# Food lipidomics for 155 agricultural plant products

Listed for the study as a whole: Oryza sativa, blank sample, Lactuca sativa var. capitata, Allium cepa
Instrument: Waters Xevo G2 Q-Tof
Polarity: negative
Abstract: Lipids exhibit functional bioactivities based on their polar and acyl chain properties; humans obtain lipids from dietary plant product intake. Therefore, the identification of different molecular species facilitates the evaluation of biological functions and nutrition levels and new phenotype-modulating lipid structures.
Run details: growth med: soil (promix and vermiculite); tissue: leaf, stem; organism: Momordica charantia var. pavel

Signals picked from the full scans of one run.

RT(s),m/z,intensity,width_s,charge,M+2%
70,261.8931,5.1e2,2,-,-
70,257.8236,7.3e2,2,-,-
70,835.4388,2.8e2,4,-,-
70,125.8697,2.4e2,2,-,-
70,109.0398,6.8e2,4,-,-
71,162.8393,4.0e2,2,-,-
71,255.8204,7.1e2,3,-,-
71,297.8664,3.0e2,3,-,-
72,144.9215,5.8e2,2,-,-
72,189.8543,2.2e2,2,-,-
73,263.8902,3.3e2,5,-,-
73,144.8784,2.9e2,3,-,-
73,557.3471,2.3e2,3,-,-
73,160.8415,3.5e2,4,-,-
73,199.8036,4.2e2,3,-,-
74,513.3461,3.7e2,2,-,-
74,195.8113,6.9e2,23,-,-
74,151.0531,3.2e2,1,-,-
74,210.9445,2.9e2,2,-,-
74,101.9339,2.7e2,2,-,-
74,148.0482,5.4e2,2,-,-
74,134.0352,3.0e2,1,-,-
74,303.9338,2.0e2,2,-,-
75,299.8668,3.3e2,2,-,-
75,144.8808,3.2e2,2,-,-
75,143.8643,2.4e2,2,-,-
75,263.8844,3.2e2,2,-,-
75,261.8899,4.2e2,2,-,-
75,137.0056,2.9e2,1,-,-
75,123.0559,3.2e2,3,-,-
76,305.9329,2.0e2,2,-,-
76,721.3606,3.5e2,3,-,-
76,142.8810,2.4e2,5,-,-
77,144.9261,2.8e2,2,-,-
77,199.8071,3.8e2,3,-,-
77,187.8569,2.5e2,1,-,-
77,255.8205,7.1e2,3,-,-
77,322.7142,4.2e2,2,-,-
77,305.9377,2.4e2,2,-,-
78,137.0090,3.8e2,2,-,-
78,144.9227,2.7e2,2,-,-
78,180.8386,6.7e2,6,-,-
78,259.8126,2.9e2,2,-,-
79,158.9739,5.0e2,7,-,-
79,691.4346,2.2e2,4,-,-
79,136.0509,2.1e2,3,-,-
79,210.9494,2.0e2,2,-,-
79,322.7089,5.0e2,2,-,-
79,101.9333,2.8e2,3,-,-
79,119.0240,2.3e2,2,-,-
79,169.8345,2.2e2,2,-,-
80,199.8036,5.2e2,2,-,-
80,263.8906,2.9e2,3,-,-
80,125.8699,2.8e2,1,-,-
80,261.8921,4.3e2,3,-,-
80,121.0388,3.1e2,2,-,-
80,187.8606,2.7e2,6,-,-
80,107.0226,4.1e2,2,-,-
80,311.1692,3.2e2,2,-,-
80,669.4542,2.4e2,4,-,-
80,243.8970,3.2e2,2,-,-
80,564.3159,2.2e2,2,-,-
81,160.8402,5.1e2,1,-,-
81,320.7214,4.7e2,2,-,-
81,195.8121,6.2e2,3,-,-
82,146.9629,2.3e2,3,-,-
82,121.0407,3.2e2,2,-,-
82,243.9007,3.2e2,3,-,-
82,162.8398,3.2e2,6,-,-
82,341.9120,2.0e2,2,-,-
82,222.8302,3.2e2,2,-,-
82,303.9360,2.4e2,3,-,-
82,125.8730,2.3e2,3,-,-
82,148.0497,2.1e2,4,-,-
83,261.8921,3.8e2,3,-,-
83,502.2981,2.4e2,1,-,-
83,195.8095,5.9e2,1,-,-
83,199.8029,6.3e2,2,-,-
84,160.8353,3.6e2,2,-,-
84,187.8642,3.0e2,3,-,-
84,305.9349,2.2e2,2,-,-
85,180.8413,5.8e2,4,-,-
85,322.7127,4.5e2,4,-,-
86,199.8076,4.6e2,5,-,-
86,109.0403,7.0e2,8,-,-
86,297.8708,5.3e2,2,-,-
86,475.2689,3.3e2,1,-,-
86,144.8812,3.1e2,2,-,-
87,195.8121,6.6e2,5,-,-
87,255.8225,5.9e2,1,-,-
87,259.8126,3.3e2,3,-,-
87,671.4721,2.9e2,2,-,-
87,157.0469,4.3e2,3,-,-
87,299.2005,2.5e2,2,-,-
87,319.7738,2.4e2,3,-,-
87,125.8718,5.3e2,1,-,-
87,261.8947,3.2e2,2,-,-
87,243.9009,3.0e2,2,-,-
87,107.0244,2.2e2,1,-,-
87,562.3153,3.5e2,2,-,-
88,669.4436,2.3e2,3,-,-
89,263.8901,3.1e2,8,-,-
89,180.8375,6.2e2,6,-,-
89,142.8823,2.9e2,4,-,-
89,107.0287,2.8e2,1,-,-
89,324.7130,2.1e2,4,-,-
89,320.7140,3.3e2,2,-,-
89,148.0512,2.7e2,2,-,-
90,255.8251,6.2e2,2,-,-
90,199.8038,5.5e2,5,-,-
90,299.8642,4.0e2,2,-,-
90,144.9246,2.8e2,3,-,-
90,210.9474,2.7e2,1,-,-
90,322.7173,2.7e2,2,-,-
90,243.9010,2.4e2,2,-,-
90,136.0513,2.2e2,2,-,-
90,101.9327,3.0e2,2,-,-
91,693.4342,3.0e2,2,-,-
91,146.9628,2.6e2,2,-,-
91,168.8893,2.3e2,2,-,-
91,160.8437,3.9e2,2,-,-
91,134.0302,2.5e2,1,-,-
91,305.9392,2.0e2,1,-,-
92,243.8997,3.8e2,1,-,-
92,325.1820,6.3e2,2,-,-
92,513.3058,4.7e2,1,-,-
92,549.2829,3.8e2,2,-,-
92,263.8869,2.8e2,4,-,-
92,223.8398,2.3e2,2,-,-
93,255.8246,7.2e2,5,-,-
93,158.9726,4.2e2,2,-,-
93,560.3151,4.1e2,3,-,-
93,322.7116,3.9e2,5,-,-
93,144.8825,2.8e2,2,-,-
93,144.9220,2.1e2,3,-,-
93,562.2982,2.2e2,2,-,-
93,137.0063,3.2e2,1,-,-
93,693.4607,2.3e2,3,-,-
94,325.1867,4.8e2,5,-,-
94,339.9213,2.9e2,2,-,-
94,195.8106,7.0e2,4,-,-
94,560.3225,3.9e2,1,-,-
94,162.8406,3.7e2,1,-,-
94,122.0357,3.3e2,2,-,-
94,261.7735,2.1e2,3,-,-
94,259.8151,2.6e2,2,-,-
95,263.8920,2.8e2,3,-,-
95,297.8642,4.4e2,1,-,-
95,303.9405,2.5e2,2,-,-
95,107.0249,2.7e2,3,-,-
95,106.0399,2.2e2,4,-,-
95,101.9356,3.3e2,2,-,-
95,116.9301,2.3e2,2,-,-
96,137.0113,2.7e2,2,-,-
96,134.0337,2.2e2,3,-,-
96,430.6366,3.6e2,2,-,-
96,160.8414,3.2e2,2,-,-
96,301.8645,4.3e2,1,-,-
96,341.9149,2.5e2,1,-,-
97,158.9755,4.6e2,4,-,-
97,695.4631,2.4e2,4,-,-
97,483.2731,3.8e2,4,-,-
97,564.3362,6.0e2,3,-,-
97,263.8905,3.1e2,2,-,-
97,303.9387,2.3e2,2,-,-
98,320.7151,3.0e2,5,-,-
98,576.3054,2.7e2,3,-,-
98,123.0566,2.3e2,5,-,-
98,137.0067,2.5e2,1,-,-
98,255.8182,4.6e2,4,-,-
98,160.8390,2.8e2,2,-,-
98,299.8636,2.3e2,4,-,-
99,564.3267,6.1e2,2,-,-
99,259.8196,2.5e2,2,-,-
99,158.9713,2.7e2,3,-,-
100,669.4454,3.6e2,2,-,-
100,125.8719,3.2e2,2,-,-
100,301.8666,2.8e2,2,-,-
100,134.0365,3.1e2,1,-,-
100,160.8425,6.1e2,1,-,-
100,666.0684,3.4e2,1,-,-
100,299.8690,3.0e2,4,-,-
100,324.7123,2.2e2,1,-,-
101,144.8789,3.5e2,2,-,-
101,671.4783,3.0e2,1,-,-
101,195.8098,6.5e2,6,-,-
101,101.9358,2.7e2,2,-,-
101,121.0417,2.2e2,3,-,-
101,136.0503,2.5e2,2,-,-
101,137.0042,2.2e2,2,-,-
101,144.9237,3.0e2,6,-,-
101,141.8694,2.1e2,3,-,-
102,243.8972,2.7e2,3,-,-
102,189.8594,3.2e2,3,-,-
102,160.8384,2.1e2,2,-,-
103,199.8041,3.6e2,2,-,-
103,137.0121,2.2e2,4,-,-
104,180.8393,6.5e2,9,-,-
104,101.9338,3.4e2,1,-,-
104,299.1999,2.5e2,2,-,-
105,322.7180,2.9e2,2,-,-
105,320.7101,2.0e2,1,-,-
105,162.8411,2.9e2,5,-,-
105,148.0525,2.2e2,3,-,-
105,107.0260,2.0e2,5,-,-
105,142.8868,3.6e2,1,-,-
105,695.4611,2.5e2,1,-,-
105,259.8210,2.0e2,3,-,-
106,257.8155,4.8e2,2,-,-
106,263.8872,4.8e2,5,-,-
106,121.0402,3.9e2,1,-,-
106,160.8415,3.2e2,6,-,-
106,137.0078,2.5e2,6,-,-
106,322.7078,2.4e2,2,-,-
106,590.3512,2.0e2,2,-,-
106,123.0550,2.0e2,3,-,-
106,297.8648,3.4e2,3,-,-
106,476.2735,2.7e2,4,-,-
107,671.4595,2.6e2,2,-,-
107,158.9762,7.2e2,3,-,-
107,223.8384,2.9e2,2,-,-
107,144.8818,6.0e2,2,-,-
107,134.8946,4.4e2,2,-,-
107,142.8802,2.6e2,2,-,-
108,322.7128,4.4e2,4,-,-
108,339.2047,3.6e2,3,-,-
108,136.0515,3.1e2,4,-,-
109,144.8802,3.2e2,3,-,-
109,144.9247,4.0e2,4,-,-
110,116.9309,2.8e2,2,-,-
110,155.8655,2.3e2,4,-,-
111,259.8211,3.4e2,3,-,-
111,101.9370,3.1e2,4,-,-
112,303.9383,2.4e2,3,-,-
112,661.3995,2.1e2,4,-,-
112,770.4295,2.0e2,2,-,-
113,669.4568,3.6e2,6,-,-
113,257.8208,6.8e2,7,-,-
114,785.4255,4.6e2,2,1,-
114,695.4555,2.2e2,3,-,-
114,261.8947,4.2e2,3,-,-
114,320.7168,2.8e2,2,-,-
114,115.9219,2.8e2,1,-,-
114,160.8405,2.8e2,2,-,-
114,225.7955,2.4e2,3,-,-
114,180.8405,7.0e2,3,-,-
114,802.4238,4.0e2,3,-,-
114,669.4465,3.4e2,2,-,-
114,739.4286,3.0e2,1,-,-
114,144.9250,2.9e2,3,-,-
114,116.0251,2.3e2,3,-,-
115,150.0680,2.7e2,2,-,-
115,322.7167,4.7e2,2,-,-
115,767.4235,4.3e2,4,1,-
116,671.4646,3.2e2,9,-,-
116,775.4082,2.9e2,3,-,-
116,999.5488,2.1e2,3,-,-
116,195.8136,5.9e2,2,-,-
116,297.8644,2.1e2,1,-,-
116,101.9349,2.0e2,2,-,-
116,255.8205,5.5e2,3,-,-
116,261.8954,4.1e2,1,-,-
117,541.3373,5.1e2,2,-,-
117,263.8880,2.7e2,1,-,-
117,566.3471,2.6e2,3,-,-
117,671.4502,2.5e2,2,-,-
117,261.8906,4.8e2,1,-,-
117,259.8103,2.1e2,3,-,-
118,453.2798,6.4e2,5,-,-
118,159.9781,2.6e2,1,-,-
118,695.4732,2.6e2,2,-,-
118,160.8435,3.5e2,3,-,-
118,259.8181,5.8e2,2,-,-
118,255.8225,4.8e2,3,-,-
119,757.3850,3.1e2,2,-,-
119,115.9209,2.8e2,2,-,-
119,669.4489,6.7e2,7,-,-
119,162.8374,3.0e2,7,-,-
119,261.8978,3.1e2,2,-,-
120,261.8931,4.4e2,2,-,-
120,227.7927,2.4e2,2,-,-
121,144.9253,3.0e2,3,-,-
121,160.8419,2.2e2,2,-,-
121,180.8373,7.2e2,3,-,-
121,134.0403,2.4e2,2,-,-
121,146.9651,2.8e2,1,-,-
121,136.0503,2.2e2,5,-,-
121,691.4507,2.0e2,2,-,-
122,144.9200,3.2e2,1,-,-
122,671.4692,3.2e2,3,-,-
122,137.0094,3.2e2,2,-,-
122,697.4722,2.3e2,1,-,-
123,158.9730,6.2e2,9,-,-
123,263.8909,4.5e2,2,-,-
123,261.8922,4.9e2,2,-,-
123,693.4387,2.5e2,3,-,-
124,693.4537,4.9e2,3,-,-
124,130.0402,2.0e2,4,-,-
124,713.4257,4.0e2,2,-,-
124,134.8976,2.2e2,2,-,-
125,659.4061,2.5e2,1,-,-
125,299.2024,2.3e2,2,-,-
125,144.8825,4.0e2,1,-,-
125,915.4968,3.2e2,3,1,-
125,658.3982,4.8e2,1,-,-
125,693.4377,3.1e2,2,-,-
125,730.4000,2.6e2,2,-,-
126,257.8178,6.2e2,7,-,-
126,176.8427,7.6e2,10,-,-
126,180.8378,6.3e2,2,-,-
126,671.4633,3.6e2,3,-,-
127,255.8259,5.0e2,4,-,-
127,223.8348,2.1e2,5,-,-
127,657.2059,3.6e2,2,-,-
127,106.0403,2.5e2,2,-,-
127,144.9271,2.3e2,5,-,-
127,655.2053,6.8e2,3,-,-
127,142.8806,3.2e2,4,-,-
127,669.4564,3.1e2,4,-,-
127,148.0499,2.6e2,5,-,-
127,144.8781,2.5e2,2,-,-
127,101.9334,2.4e2,4,-,-
127,107.0263,2.1e2,2,-,-
128,199.8061,6.9e2,7,-,-
128,320.7161,3.0e2,2,-,-
128,769.4423,4.4e2,3,-,-
128,136.0527,2.2e2,2,-,-
128,158.9725,5.7e2,4,-,-
128,670.4477,3.2e2,3,-,-
129,297.8700,3.0e2,3,-,-
129,160.8412,3.2e2,6,-,-
129,884.4986,2.3e2,2,-,-
129,868.5015,2.3e2,4,-,-
129,695.4602,3.5e2,4,-,-
129,770.4419,2.9e2,2,-,-
129,322.7134,2.6e2,8,-,-
130,693.4435,4.0e2,7,-,-
130,838.5135,2.6e2,2,-,-
130,821.5030,3.9e2,4,-,-
130,670.3315,3.9e2,2,-,-
130,261.8958,2.5e2,4,-,-
131,662.3314,3.3e2,5,-,-
131,600.3473,6.1e2,6,1,-
131,624.3790,2.8e2,3,-,-
131,900.5006,2.6e2,3,-,-
132,551.3609,3.1e2,3,-,-
132,142.8826,2.1e2,3,-,-
133,656.3931,2.4e2,4,-,-
133,136.0536,2.4e2,4,-,-
134,602.3342,3.6e2,1,-,-
134,144.8803,2.7e2,4,-,-
134,495.3402,2.4e2,3,-,-
134,691.4351,3.9e2,2,-,-
134,299.2055,2.0e2,3,-,-
135,255.8242,5.4e2,2,-,-
135,136.0465,3.4e2,1,-,-
135,257.8177,5.8e2,3,-,-
135,144.9274,4.4e2,2,-,-
135,303.9411,3.3e2,1,-,-
135,695.4720,2.3e2,2,-,-
135,134.0367,2.8e2,2,-,-
135,670.4513,2.6e2,2,-,-
135,116.9308,2.2e2,1,-,-
136,694.4403,3.0e2,2,-,-
136,243.9003,2.6e2,3,-,-
136,162.8392,2.1e2,4,-,-
136,297.8658,2.0e2,2,-,-
136,255.8217,4.5e2,6,-,-
136,101.9346,2.4e2,2,-,-
136,134.8938,2.1e2,2,-,-
136,160.8387,2.5e2,2,-,-
137,669.4496,4.6e2,9,-,-
137,324.7158,2.3e2,2,-,-
137,671.4635,4.5e2,6,-,-
138,261.8913,4.1e2,6,-,-
138,245.8967,2.8e2,4,-,-
138,144.9243,2.6e2,3,-,-
138,137.0070,2.1e2,3,-,-
138,221.8428,6.9e2,2,-,-
138,101.9313,2.4e2,2,-,-
138,670.4469,3.5e2,2,-,-
138,693.4466,3.5e2,4,-,-
139,157.0497,2.2e2,3,-,-
139,144.9205,3.1e2,2,-,-
139,180.8411,7.4e2,16,-,-
140,144.8821,3.4e2,4,-,-
140,243.8971,4.5e2,2,-,-
140,200.8564,3.6e2,3,-,-
140,299.8680,2.6e2,3,-,-
140,693.4549,2.9e2,3,-,-
140,324.7173,2.3e2,2,-,-
141,157.9289,3.4e2,2,-,-
141,324.7094,2.8e2,2,-,-
141,106.0408,2.7e2,3,-,-
141,101.9357,2.3e2,2,-,-
142,121.0366,2.8e2,3,-,-
142,651.4140,4.9e2,2,1,-
142,672.4585,4.3e2,2,-,-
142,322.7175,2.2e2,2,-,-
142,771.4428,4.9e2,3,-,-
